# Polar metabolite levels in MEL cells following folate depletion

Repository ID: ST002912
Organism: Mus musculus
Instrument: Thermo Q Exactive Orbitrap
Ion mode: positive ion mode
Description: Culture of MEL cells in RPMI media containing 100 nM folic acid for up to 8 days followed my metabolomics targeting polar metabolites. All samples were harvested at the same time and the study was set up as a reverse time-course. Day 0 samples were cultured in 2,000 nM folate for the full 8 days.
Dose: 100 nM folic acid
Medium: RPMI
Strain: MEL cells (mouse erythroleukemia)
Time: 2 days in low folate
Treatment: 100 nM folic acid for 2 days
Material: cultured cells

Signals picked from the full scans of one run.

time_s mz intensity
867 254.092 1.5e5
867 393.290 1.1e5
867 136.103 1.0e5
867 217.191 1.0e5
867 114.055 7.7e4
867 391.052 7.3e4
868 779.518 2.2e5
868 215.223 8.4e4
868 73.063 6.0e4
874 175.128 4.2e5
874 714.893 2.0e5
874 175.197 8.1e4
876 148.097 6.4e4
879 252.163 2.4e5
879 175.130 1.1e5
879 779.609 1.0e5
880 779.517 1.4e5
882 241.154 7.1e4
886 154.044 2.9e5
886 182.165 2.0e5
886 714.392 9.4e4
886 186.149 8.2e4
886 180.087 6.7e4
888 779.427 9.2e4
888 340.268 6.9e4
891 90.055 6.3e4
892 125.038 7.3e4
895 151.096 6.7e4
898 714.893 7.0e4
904 779.426 6.7e4
906 779.518 7.5e4
910 340.249 6.0e4
912 156.150 8.2e4
913 158.118 6.0e4
915 159.149 3.3e5
915 156.077 8.3e4
922 164.067 1.2e5
936 140.126 1.1e5
937 714.726 6.5e4
946 141.051 7.3e4
